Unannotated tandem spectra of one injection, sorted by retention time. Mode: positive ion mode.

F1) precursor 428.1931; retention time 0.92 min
163.041 148
165.094 45
201.007 54
207.067 999
208.069 190
237.035 53
249.053 43
287.057 416
288.064 101
369.125 48
381.068 38
428.192 56

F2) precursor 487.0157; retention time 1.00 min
98.975 55
130.066 808
131.071 48
159.000 100
177.012 68
185.043 177
201.010 49
203.050 67
208.062 69
209.057 64
229.042 259
231.036 50
271.044 58
273.059 72
289.048 91
307.055 54
316.988 59
332.965 124
342.972 210
360.984 128
362.987 64
391.095 999
392.095 147

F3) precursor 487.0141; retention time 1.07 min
130.066 659
131.062 53
158.992 47
177.008 85
185.043 234
203.046 46
207.056 99
209.055 69
219.022 58
229.040 173
231.046 75
289.047 64
316.988 73
332.961 67
342.976 99
360.987 95
391.095 999
392.101 139

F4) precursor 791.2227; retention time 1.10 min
85.030 29
127.038 34
137.024 517
138.026 41
145.052 30
179.034 46
203.035 26
287.054 106
288.056 49
305.066 999
306.069 184
329.059 24
371.082 36
431.101 28
449.107 48

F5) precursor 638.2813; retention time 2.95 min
221.081 999
222.085 132
223.087 22
579.207 268
580.211 78
581.211 20
638.281 201

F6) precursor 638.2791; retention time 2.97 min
177.056 37
221.082 999
222.085 121
579.206 191
580.213 55
638.283 193

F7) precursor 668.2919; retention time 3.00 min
177.055 38
221.081 865
222.085 103
540.012 56
558.017 21
609.218 269
610.225 88
611.223 27
622.029 999
623.032 114
624.038 21
668.292 204

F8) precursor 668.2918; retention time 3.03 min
221.082 743
222.085 85
477.993 23
540.005 60
609.220 185
610.223 69
622.029 999
623.032 141
668.294 127

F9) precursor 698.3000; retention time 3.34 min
160.075 32
219.102 25
251.092 999
252.092 132
253.098 30
287.053 22
639.229 157
640.233 44
698.299 378

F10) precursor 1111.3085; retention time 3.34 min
160.076 26
287.056 999
288.060 149
449.110 331
450.112 79
949.261 227
950.265 130
951.263 42
1111.313 309

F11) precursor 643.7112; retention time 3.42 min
287.055 999
288.060 168
319.081 45
455.132 144
473.138 38
562.685 72

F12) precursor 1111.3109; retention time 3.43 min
147.046 25
287.056 999
288.060 134
299.061 20
449.109 298
450.113 59
571.163 22
787.204 28
949.256 175
950.263 112
951.274 25
1111.314 263

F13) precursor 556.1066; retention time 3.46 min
105.019 27
109.029 31
127.039 129
145.050 62
147.026 34
159.029 69
162.038 999
163.041 112
164.035 43
231.051 49
410.092 79

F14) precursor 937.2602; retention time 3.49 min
137.024 256
138.028 23
147.045 999
148.048 91
165.056 58
179.035 31
287.056 263
288.060 42
291.087 84
305.067 711
306.070 124
309.098 186
310.101 32
329.066 91
347.077 67
371.078 22
449.109 58
595.145 84
596.148 25
757.198 73
758.202 31
919.249 24

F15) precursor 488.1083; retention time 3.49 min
85.030 68
97.030 80
98.977 61
119.049 93
137.025 87
147.045 999
148.048 104
201.008 128
219.020 178
237.031 222
239.025 70
253.044 80
257.034 158
287.055 109
327.043 75
335.040 68
343.016 130
345.049 60
351.045 68
361.022 417
363.059 82
365.056 87
379.035 516
380.039 72
383.066 117
397.046 78
403.031 62
407.081 75

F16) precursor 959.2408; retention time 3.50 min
137.024 38
147.045 374
148.047 45
165.054 16
287.055 33
291.089 31
305.069 70
306.066 31
309.100 36
327.049 31
407.086 35
471.092 26
488.108 136
489.102 233
490.104 53
491.106 18
493.132 161
494.133 34
509.101 44
511.146 14
547.081 16
721.161 16
797.190 64
798.188 18
813.157 135
814.156 66
815.155 21
959.242 999

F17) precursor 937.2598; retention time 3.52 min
137.024 266
138.027 24
147.045 999
148.049 100
165.055 47
179.034 30
287.056 381
288.060 59
291.086 77
305.066 674
306.069 116
309.098 164
310.101 25
329.066 86
347.077 62
371.078 22
449.109 77
595.144 64
596.147 25
757.197 57
758.204 24

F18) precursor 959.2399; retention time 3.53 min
137.023 29
147.045 178
148.044 28
287.060 60
288.061 16
291.090 15
301.063 16
305.066 22
306.070 24
309.040 23
309.097 24
327.052 35
407.071 18
450.108 15
471.090 44
488.107 38
489.100 243
490.106 65
493.134 249
494.135 25
509.090 23
547.072 17
797.189 95
798.199 26
799.196 20
813.155 34
941.226 17
959.242 999

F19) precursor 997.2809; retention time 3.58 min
137.024 126
175.040 46
207.066 999
208.070 119
287.056 196
288.060 33
305.067 426
306.069 72
329.066 50
347.078 41
351.108 56
369.119 133
370.123 27
449.109 43
655.164 49
817.218 57
818.220 24
979.271 22

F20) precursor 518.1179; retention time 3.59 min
85.031 71
127.038 65
137.023 68
145.054 64
175.041 369
201.009 146
207.066 999
208.066 91
219.016 148
237.027 128
261.033 65
279.039 90
287.062 76
299.041 132
309.097 64
317.053 172
333.033 65
343.016 113
361.024 422
362.033 79
363.062 153
379.035 470
380.033 90
381.072 74
425.078 80
437.096 91
443.086 132
505.060 76

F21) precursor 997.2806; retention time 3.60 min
137.024 138
175.040 49
207.066 999
208.069 118
287.056 199
288.060 32
305.066 395
306.070 70
329.068 48
347.077 38
351.109 50
369.119 109
449.107 37
655.167 39
817.219 45
818.221 22

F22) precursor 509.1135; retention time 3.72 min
175.041 35
201.007 36
207.068 123
219.018 71
237.031 55
251.093 62
281.036 55
287.056 999
288.059 180
299.044 100
317.059 56
443.093 70

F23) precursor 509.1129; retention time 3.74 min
119.050 32
147.045 47
175.040 40
201.004 41
207.065 187
219.017 50
237.027 42
281.033 43
287.055 999
288.060 175
289.066 59
299.038 76
317.058 108
361.021 33
407.067 46

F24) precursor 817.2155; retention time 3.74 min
207.067 26
287.056 999
288.060 139
449.110 43
655.159 124
656.175 48
817.216 78

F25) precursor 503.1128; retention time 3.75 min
137.060 121
145.032 56
146.060 115
161.057 59
172.055 57
175.072 54
177.055 151
187.073 52
199.077 56
251.104 73
279.100 141
287.055 999
288.058 126
311.132 102
361.019 50
379.032 89

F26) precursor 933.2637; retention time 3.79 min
147.045 26
271.063 22
287.057 44
301.072 999
302.074 180
303.077 31
463.125 215
464.126 44
771.211 170
772.213 78
773.223 20
933.266 122

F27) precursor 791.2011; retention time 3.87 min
137.024 124
139.040 35
147.045 999
148.048 88
155.035 163
165.056 55
167.034 117
291.087 92
309.097 151
310.100 21

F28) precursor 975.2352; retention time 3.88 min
147.045 151
148.049 58
155.035 44
167.038 22
177.055 21
207.062 28
287.056 826
288.060 84
291.086 31
309.100 43
343.046 108
449.107 155
493.132 192
494.137 73
505.097 999
506.102 204
507.095 61
817.222 139
818.217 41
975.238 439

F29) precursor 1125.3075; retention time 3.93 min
287.056 999
288.060 158
289.061 23
449.109 191
450.112 44
963.255 120
964.258 55
1125.307 78

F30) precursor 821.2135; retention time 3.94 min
137.026 99
145.021 39
147.044 722
148.049 120
155.036 147
167.036 51
177.056 999
178.060 105
195.062 51
200.238 63
203.054 40
207.067 81
219.028 394
287.057 562
288.058 231
289.064 73
309.098 87
310.101 45
321.095 67
339.106 122
340.113 57
527.117 44

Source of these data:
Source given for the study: food metagenome
Acquired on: maXis
Extract: ethanol-water
Method: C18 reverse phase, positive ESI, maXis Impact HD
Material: food
Project: GFOP - Food - Plate1-26;28
Tags: Food, Global FoodOmics, GFOP, Beverage
